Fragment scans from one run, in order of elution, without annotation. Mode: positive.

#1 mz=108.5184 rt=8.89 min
productMz = 105.443; height = 100

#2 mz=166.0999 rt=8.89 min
productMz = 106.900; height = 33 | productMz = 124.088; height = 100 | productMz = 124.116; height = 39 | productMz = 148.089; height = 42 | productMz = 164.099; height = 24

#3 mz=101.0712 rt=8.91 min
productMz = 100.595; height = 3 | productMz = 101.071; height = 100 | productMz = 101.108; height = 11

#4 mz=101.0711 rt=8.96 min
productMz = 101.072; height = 100

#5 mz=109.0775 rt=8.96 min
productMz = 99.686; height = 7 | productMz = 109.076; height = 100

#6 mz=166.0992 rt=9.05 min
productMz = 124.089; height = 24 | productMz = 151.054; height = 21 | productMz = 166.102; height = 100

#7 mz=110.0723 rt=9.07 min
productMz = 90.506; height = 55 | productMz = 110.074; height = 100

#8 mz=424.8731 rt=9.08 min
productMz = 83.082; height = 33 | productMz = 90.974; height = 38 | productMz = 223.904; height = 20 | productMz = 240.916; height = 49 | productMz = 242.844; height = 16 | productMz = 280.923; height = 42 | productMz = 282.943; height = 40 | productMz = 290.185; height = 23 | productMz = 300.894; height = 48 | productMz = 301.885; height = 21 | productMz = 308.909; height = 24 | productMz = 309.901; height = 19 | productMz = 311.950; height = 38 | productMz = 340.869; height = 23 | productMz = 344.851; height = 43 | productMz = 350.892; height = 38 | productMz = 360.839; height = 100 | productMz = 361.850; height = 29 | productMz = 376.881; height = 33 | productMz = 377.900; height = 25 | productMz = 378.868; height = 33 | productMz = 379.193; height = 21

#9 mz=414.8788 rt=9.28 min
productMz = 123.050; height = 26 | productMz = 188.029; height = 25 | productMz = 222.909; height = 22 | productMz = 241.921; height = 19 | productMz = 278.908; height = 30 | productMz = 298.865; height = 34 | productMz = 300.889; height = 100 | productMz = 301.879; height = 31 | productMz = 320.864; height = 22 | productMz = 338.864; height = 30 | productMz = 340.874; height = 30 | productMz = 349.183; height = 35 | productMz = 367.879; height = 5 | productMz = 372.235; height = 37 | productMz = 378.860; height = 27 | productMz = 413.318; height = 26

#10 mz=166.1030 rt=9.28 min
productMz = 90.054; height = 5 | productMz = 108.080; height = 14 | productMz = 124.086; height = 23 | productMz = 166.099; height = 100

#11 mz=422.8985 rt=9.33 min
productMz = 90.975; height = 20 | productMz = 96.003; height = 7 | productMz = 133.097; height = 30 | productMz = 222.904; height = 50 | productMz = 240.854; height = 35 | productMz = 240.917; height = 54 | productMz = 241.912; height = 27 | productMz = 244.890; height = 5 | productMz = 286.104; height = 32 | productMz = 289.188; height = 22 | productMz = 291.161; height = 38 | productMz = 300.885; height = 18 | productMz = 308.921; height = 100 | productMz = 309.903; height = 14 | productMz = 310.827; height = 33 | productMz = 342.837; height = 83 | productMz = 348.905; height = 26 | productMz = 352.891; height = 21 | productMz = 358.848; height = 24 | productMz = 377.892; height = 28 | productMz = 378.856; height = 45 | productMz = 403.069; height = 7

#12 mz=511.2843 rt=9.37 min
productMz = 142.938; height = 100 | productMz = 143.939; height = 12 | productMz = 160.948; height = 10 | productMz = 198.957; height = 3 | productMz = 243.115; height = 2 | productMz = 308.983; height = 3 | productMz = 352.047; height = 4 | productMz = 396.772; height = 3 | productMz = 400.860; height = 4 | productMz = 406.929; height = 3 | productMz = 469.377; height = 6 | productMz = 477.231; height = 3 | productMz = 511.285; height = 14

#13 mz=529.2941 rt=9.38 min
productMz = 142.939; height = 100 | productMz = 158.910; height = 19 | productMz = 158.964; height = 9 | productMz = 226.953; height = 10 | productMz = 239.886; height = 3 | productMz = 287.894; height = 3 | productMz = 291.046; height = 2 | productMz = 382.832; height = 11 | productMz = 382.997; height = 9 | productMz = 384.681; height = 3 | productMz = 395.311; height = 10 | productMz = 416.777; height = 5 | productMz = 420.790; height = 11 | productMz = 431.366; height = 7 | productMz = 464.102; height = 12 | productMz = 484.272; height = 2 | productMz = 485.722; height = 10 | productMz = 509.994; height = 15 | productMz = 511.289; height = 42 | productMz = 512.050; height = 3 | productMz = 512.274; height = 13 | productMz = 526.384; height = 12

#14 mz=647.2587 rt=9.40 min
productMz = 142.939; height = 28 | productMz = 147.116; height = 14 | productMz = 160.946; height = 8 | productMz = 164.919; height = 100 | productMz = 210.159; height = 10 | productMz = 210.925; height = 18 | productMz = 232.906; height = 86 | productMz = 278.918; height = 17 | productMz = 334.271; height = 10 | productMz = 364.269; height = 10 | productMz = 373.256; height = 9 | productMz = 422.959; height = 13 | productMz = 534.943; height = 8 | productMz = 540.786; height = 9 | productMz = 579.277; height = 10 | productMz = 579.536; height = 8 | productMz = 580.291; height = 10 | productMz = 586.781; height = 8 | productMz = 622.644; height = 10 | productMz = 629.911; height = 10 | productMz = 645.475; height = 25 | productMz = 647.251; height = 78

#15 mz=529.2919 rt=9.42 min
productMz = 142.914; height = 4 | productMz = 142.939; height = 100 | productMz = 142.965; height = 9 | productMz = 144.938; height = 11 | productMz = 158.913; height = 7 | productMz = 160.914; height = 8 | productMz = 226.948; height = 13 | productMz = 233.073; height = 4 | productMz = 291.773; height = 4 | productMz = 294.938; height = 5 | productMz = 325.079; height = 5 | productMz = 359.230; height = 7 | productMz = 481.758; height = 3 | productMz = 482.846; height = 5 | productMz = 499.764; height = 3 | productMz = 510.257; height = 6 | productMz = 511.277; height = 30 | productMz = 512.281; height = 10 | productMz = 512.322; height = 3 | productMz = 513.254; height = 5 | productMz = 513.287; height = 3 | productMz = 529.299; height = 13

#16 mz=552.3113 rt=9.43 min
productMz = 105.042; height = 15 | productMz = 142.937; height = 100 | productMz = 148.942; height = 13 | productMz = 223.918; height = 9 | productMz = 362.921; height = 9 | productMz = 458.843; height = 11 | productMz = 482.173; height = 12 | productMz = 490.780; height = 14 | productMz = 506.790; height = 14 | productMz = 510.911; height = 10 | productMz = 511.275; height = 51 | productMz = 512.279; height = 18 | productMz = 529.255; height = 15 | productMz = 529.303; height = 28 | productMz = 536.510; height = 10 | productMz = 548.859; height = 9 | productMz = 550.775; height = 10

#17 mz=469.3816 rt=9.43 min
productMz = 198.016; height = 6 | productMz = 222.915; height = 12 | productMz = 301.002; height = 8 | productMz = 340.849; height = 13 | productMz = 401.144; height = 21 | productMz = 423.800; height = 15 | productMz = 455.340; height = 4 | productMz = 469.382; height = 100

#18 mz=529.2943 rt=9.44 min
productMz = 142.938; height = 100 | productMz = 144.936; height = 13 | productMz = 158.910; height = 23 | productMz = 160.951; height = 7 | productMz = 214.110; height = 9 | productMz = 293.123; height = 15 | productMz = 308.902; height = 7 | productMz = 322.861; height = 9 | productMz = 380.945; height = 15 | productMz = 394.337; height = 17 | productMz = 400.995; height = 8 | productMz = 460.139; height = 8 | productMz = 482.740; height = 14 | productMz = 487.316; height = 7 | productMz = 493.447; height = 17 | productMz = 494.286; height = 17 | productMz = 511.285; height = 61 | productMz = 512.281; height = 47 | productMz = 513.293; height = 15 | productMz = 526.297; height = 13 | productMz = 527.271; height = 11 | productMz = 529.287; height = 22

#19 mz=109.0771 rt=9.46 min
productMz = 96.872; height = 3 | productMz = 109.078; height = 100

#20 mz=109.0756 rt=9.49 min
productMz = 108.079; height = 39 | productMz = 109.077; height = 100 | productMz = 109.127; height = 9

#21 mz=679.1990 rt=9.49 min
productMz = 142.939; height = 100 | productMz = 224.872; height = 15 | productMz = 240.919; height = 17 | productMz = 264.847; height = 48 | productMz = 308.855; height = 16 | productMz = 310.845; height = 51 | productMz = 312.845; height = 17 | productMz = 368.198; height = 14 | productMz = 430.809; height = 15 | productMz = 452.797; height = 26 | productMz = 511.280; height = 44 | productMz = 512.319; height = 14 | productMz = 529.300; height = 14 | productMz = 544.811; height = 9 | productMz = 560.376; height = 17 | productMz = 566.623; height = 11 | productMz = 585.709; height = 15 | productMz = 616.727; height = 9 | productMz = 664.448; height = 12 | productMz = 677.135; height = 14 | productMz = 677.384; height = 14 | productMz = 677.419; height = 11

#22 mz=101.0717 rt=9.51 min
productMz = 101.071; height = 100 | productMz = 101.088; height = 36 | productMz = 101.114; height = 17

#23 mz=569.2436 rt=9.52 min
productMz = 147.119; height = 11 | productMz = 159.960; height = 10 | productMz = 164.895; height = 10 | productMz = 164.920; height = 100 | productMz = 165.920; height = 11 | productMz = 200.892; height = 10 | productMz = 202.888; height = 16 | productMz = 226.956; height = 8 | productMz = 242.921; height = 7 | productMz = 259.243; height = 10 | productMz = 322.863; height = 7 | productMz = 326.835; height = 8 | productMz = 340.883; height = 9 | productMz = 344.842; height = 6 | productMz = 362.858; height = 8 | productMz = 363.074; height = 10 | productMz = 371.215; height = 6 | productMz = 398.964; height = 11 | productMz = 406.808; height = 6 | productMz = 436.800; height = 6 | productMz = 452.052; height = 8 | productMz = 505.850; height = 6

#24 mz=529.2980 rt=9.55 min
productMz = 142.938; height = 100 | productMz = 158.999; height = 15 | productMz = 226.950; height = 20 | productMz = 284.822; height = 13 | productMz = 322.868; height = 10 | productMz = 362.850; height = 8 | productMz = 405.312; height = 11 | productMz = 422.807; height = 11 | productMz = 433.822; height = 23 | productMz = 462.980; height = 8 | productMz = 464.748; height = 8 | productMz = 469.478; height = 5 | productMz = 480.789; height = 16 | productMz = 511.290; height = 86 | productMz = 511.454; height = 9 | productMz = 511.929; height = 7 | productMz = 512.289; height = 8 | productMz = 513.156; height = 6 | productMz = 513.291; height = 12 | productMz = 527.253; height = 12 | productMz = 527.389; height = 10 | productMz = 529.299; height = 16

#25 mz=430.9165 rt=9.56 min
productMz = 90.978; height = 48 | productMz = 158.963; height = 18 | productMz = 226.919; height = 16 | productMz = 226.948; height = 100 | productMz = 230.964; height = 9 | productMz = 248.118; height = 5 | productMz = 262.898; height = 21 | productMz = 282.867; height = 14 | productMz = 300.899; height = 25 | productMz = 340.878; height = 21 | productMz = 355.187; height = 12 | productMz = 362.981; height = 12 | productMz = 368.871; height = 12 | productMz = 383.734; height = 15 | productMz = 386.088; height = 7 | productMz = 413.273; height = 23 | productMz = 429.277; height = 17 | productMz = 429.371; height = 20

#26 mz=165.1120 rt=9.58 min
productMz = 106.096; height = 18 | productMz = 125.071; height = 10 | productMz = 125.081; height = 12 | productMz = 148.088; height = 31 | productMz = 149.084; height = 21 | productMz = 165.111; height = 100

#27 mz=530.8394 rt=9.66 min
productMz = 80.950; height = 81 | productMz = 142.969; height = 28 | productMz = 158.971; height = 100 | productMz = 219.093; height = 60 | productMz = 226.962; height = 60 | productMz = 348.941; height = 35 | productMz = 382.839; height = 39 | productMz = 418.861; height = 55 | productMz = 422.783; height = 64 | productMz = 467.784; height = 35 | productMz = 528.406; height = 55

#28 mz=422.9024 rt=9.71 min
productMz = 204.016; height = 13 | productMz = 216.947; height = 21 | productMz = 218.924; height = 10 | productMz = 219.945; height = 10 | productMz = 222.906; height = 21 | productMz = 226.167; height = 19 | productMz = 226.966; height = 16 | productMz = 240.919; height = 100 | productMz = 256.967; height = 10 | productMz = 286.994; height = 18 | productMz = 292.892; height = 20 | productMz = 308.920; height = 26 | productMz = 309.902; height = 15 | productMz = 330.888; height = 11 | productMz = 338.833; height = 20 | productMz = 338.969; height = 11 | productMz = 348.905; height = 13 | productMz = 354.972; height = 13 | productMz = 355.107; height = 13 | productMz = 360.862; height = 12 | productMz = 376.818; height = 12 | productMz = 376.892; height = 12

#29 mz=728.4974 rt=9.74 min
productMz = 117.089; height = 6 | productMz = 151.089; height = 4 | productMz = 177.106; height = 4 | productMz = 233.175; height = 5 | productMz = 234.175; height = 4 | productMz = 338.221; height = 5 | productMz = 343.158; height = 4 | productMz = 344.866; height = 5 | productMz = 429.277; height = 4 | productMz = 464.265; height = 6 | productMz = 464.767; height = 4 | productMz = 527.321; height = 6 | productMz = 549.840; height = 6 | productMz = 565.050; height = 5 | productMz = 596.809; height = 4 | productMz = 694.802; height = 6 | productMz = 717.532; height = 6 | productMz = 721.023; height = 5 | productMz = 724.733; height = 4 | productMz = 725.999; height = 5 | productMz = 726.478; height = 7 | productMz = 728.499; height = 100

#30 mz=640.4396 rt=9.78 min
productMz = 107.963; height = 8 | productMz = 133.086; height = 10 | productMz = 217.097; height = 8 | productMz = 233.171; height = 9 | productMz = 271.149; height = 11 | productMz = 295.694; height = 8 | productMz = 298.863; height = 6 | productMz = 327.201; height = 6 | productMz = 333.246; height = 7 | productMz = 362.861; height = 15 | productMz = 416.027; height = 7 | productMz = 432.769; height = 7 | productMz = 461.258; height = 6 | productMz = 502.820; height = 8 | productMz = 520.767; height = 9 | productMz = 529.809; height = 7 | productMz = 566.831; height = 7 | productMz = 573.452; height = 23 | productMz = 574.451; height = 10 | productMz = 592.748; height = 7 | productMz = 637.969; height = 7 | productMz = 640.447; height = 100

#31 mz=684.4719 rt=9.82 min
productMz = 133.085; height = 7 | productMz = 216.923; height = 10 | productMz = 248.981; height = 7 | productMz = 364.818; height = 6 | productMz = 436.939; height = 8 | productMz = 444.344; height = 6 | productMz = 458.830; height = 7 | productMz = 483.773; height = 10 | productMz = 507.266; height = 6 | productMz = 535.254; height = 11 | productMz = 546.361; height = 8 | productMz = 551.426; height = 6 | productMz = 551.776; height = 7 | productMz = 560.838; height = 7 | productMz = 562.985; height = 7 | productMz = 618.423; height = 9 | productMz = 618.716; height = 7 | productMz = 662.807; height = 10 | productMz = 667.397; height = 9 | productMz = 673.976; height = 7 | productMz = 681.762; height = 11 | productMz = 684.476; height = 100

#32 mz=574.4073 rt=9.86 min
productMz = 183.212; height = 5 | productMz = 202.861; height = 6 | productMz = 216.884; height = 5 | productMz = 232.125; height = 5 | productMz = 238.873; height = 5 | productMz = 312.189; height = 5 | productMz = 322.867; height = 8 | productMz = 362.876; height = 5 | productMz = 363.839; height = 4 | productMz = 364.818; height = 6 | productMz = 398.836; height = 6 | productMz = 424.806; height = 5 | productMz = 463.252; height = 5 | productMz = 469.444; height = 7 | productMz = 529.216; height = 5 | productMz = 541.410; height = 6 | productMz = 554.923; height = 5 | productMz = 569.307; height = 9 | productMz = 570.338; height = 6 | productMz = 571.922; height = 8 | productMz = 572.421; height = 7 | productMz = 574.402; height = 100

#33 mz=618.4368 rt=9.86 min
productMz = 80.948; height = 5 | productMz = 113.131; height = 7 | productMz = 226.949; height = 5 | productMz = 283.184; height = 5 | productMz = 324.873; height = 5 | productMz = 337.395; height = 4 | productMz = 347.026; height = 4 | productMz = 349.178; height = 5 | productMz = 426.935; height = 7 | productMz = 439.733; height = 5 | productMz = 549.447; height = 6 | productMz = 549.480; height = 4 | productMz = 550.453; height = 4 | productMz = 574.712; height = 5 | productMz = 583.393; height = 4 | productMz = 599.550; height = 6 | productMz = 607.442; height = 4 | productMz = 612.928; height = 5 | productMz = 613.330; height = 8 | productMz = 615.960; height = 8 | productMz = 616.579; height = 7 | productMz = 618.432; height = 100

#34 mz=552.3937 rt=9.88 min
productMz = 85.105; height = 8 | productMz = 89.062; height = 6 | productMz = 92.982; height = 8 | productMz = 175.101; height = 6 | productMz = 188.101; height = 15 | productMz = 217.102; height = 6 | productMz = 276.161; height = 8 | productMz = 306.943; height = 5 | productMz = 328.829; height = 8 | productMz = 329.179; height = 5 | productMz = 345.021; height = 4 | productMz = 373.208; height = 21 | productMz = 422.802; height = 4 | productMz = 444.770; height = 5 | productMz = 483.081; height = 4 | productMz = 485.742; height = 4 | productMz = 491.780; height = 5 | productMz = 507.773; height = 7 | productMz = 514.300; height = 7 | productMz = 539.504; height = 7 | productMz = 550.642; height = 5 | productMz = 552.389; height = 100

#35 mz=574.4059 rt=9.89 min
productMz = 106.966; height = 12 | productMz = 252.039; height = 9 | productMz = 270.980; height = 9 | productMz = 310.911; height = 10 | productMz = 322.864; height = 7 | productMz = 324.869; height = 11 | productMz = 369.200; height = 8 | productMz = 391.854; height = 12 | productMz = 402.839; height = 9 | productMz = 430.853; height = 10 | productMz = 434.979; height = 7 | productMz = 460.798; height = 9 | productMz = 461.803; height = 8 | productMz = 482.801; height = 7 | productMz = 483.859; height = 11 | productMz = 508.980; height = 10 | productMz = 525.271; height = 8 | productMz = 526.838; height = 7 | productMz = 527.838; height = 8 | productMz = 528.812; height = 8 | productMz = 572.406; height = 12 | productMz = 574.403; height = 100

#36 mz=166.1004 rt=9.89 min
productMz = 109.100; height = 5 | productMz = 124.084; height = 34 | productMz = 125.108; height = 13 | productMz = 148.086; height = 15 | productMz = 166.100; height = 100

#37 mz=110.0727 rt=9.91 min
productMz = 109.077; height = 100 | productMz = 110.075; height = 32

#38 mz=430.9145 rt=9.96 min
productMz = 158.971; height = 31 | productMz = 220.937; height = 25 | productMz = 226.948; height = 100 | productMz = 228.864; height = 26 | productMz = 248.845; height = 27 | productMz = 264.867; height = 31 | productMz = 267.782; height = 22 | productMz = 300.917; height = 24 | productMz = 302.946; height = 38 | productMz = 305.320; height = 32 | productMz = 338.314; height = 22 | productMz = 340.821; height = 27 | productMz = 340.867; height = 23 | productMz = 356.863; height = 23 | productMz = 361.213; height = 23 | productMz = 366.867; height = 45 | productMz = 380.897; height = 31 | productMz = 392.890; height = 26 | productMz = 402.898; height = 64 | productMz = 410.830; height = 27 | productMz = 415.370; height = 27 | productMz = 416.498; height = 32

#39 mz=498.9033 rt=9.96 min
productMz = 189.044; height = 51 | productMz = 214.917; height = 45 | productMz = 249.873; height = 41 | productMz = 250.942; height = 67 | productMz = 297.824; height = 53 | productMz = 350.890; height = 100 | productMz = 356.887; height = 41 | productMz = 396.720; height = 49 | productMz = 403.441; height = 55 | productMz = 418.830; height = 46 | productMz = 423.129; height = 48 | productMz = 431.057; height = 53 | productMz = 442.822; height = 67 | productMz = 452.155; height = 42 | productMz = 453.829; height = 50 | productMz = 461.339; height = 48 | productMz = 462.816; height = 92 | productMz = 464.158; height = 55 | productMz = 466.836; height = 43 | productMz = 480.838; height = 78 | productMz = 482.813; height = 49 | productMz = 487.829; height = 44

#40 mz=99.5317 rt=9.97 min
productMz = 79.017; height = 41 | productMz = 81.045; height = 3 | productMz = 82.015; height = 5 | productMz = 84.961; height = 2 | productMz = 87.995; height = 2 | productMz = 88.023; height = 100 | productMz = 89.027; height = 3 | productMz = 90.023; height = 2 | productMz = 91.026; height = 6 | productMz = 96.008; height = 4 | productMz = 97.010; height = 10 | productMz = 97.029; height = 60 | productMz = 97.065; height = 3 | productMz = 97.990; height = 2 | productMz = 98.008; height = 4 | productMz = 98.029; height = 4

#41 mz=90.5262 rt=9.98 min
productMz = 79.018; height = 61 | productMz = 87.994; height = 4 | productMz = 88.024; height = 100 | productMz = 88.101; height = 3

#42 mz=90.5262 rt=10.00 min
productMz = 79.018; height = 11 | productMz = 88.023; height = 100 | productMz = 89.020; height = 7

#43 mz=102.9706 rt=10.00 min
productMz = 78.927; height = 4 | productMz = 79.017; height = 5 | productMz = 84.960; height = 100 | productMz = 84.995; height = 6 | productMz = 87.995; height = 4 | productMz = 88.023; height = 38 | productMz = 91.025; height = 7 | productMz = 97.030; height = 20 | productMz = 100.024; height = 3 | productMz = 102.970; height = 32

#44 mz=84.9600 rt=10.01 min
productMz = 84.961; height = 100

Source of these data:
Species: Homo sapiens
Instrument: maXis
Study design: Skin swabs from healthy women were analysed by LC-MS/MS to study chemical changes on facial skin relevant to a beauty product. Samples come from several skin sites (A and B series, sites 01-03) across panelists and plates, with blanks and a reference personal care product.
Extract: ethanol-water 1:1
Method: C18 reverse phase, ESI positive, maXis
Clinical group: healthy
Material: facial skin swab
Dataset: Shiseido skin samples
Keywords: skin, beauty products
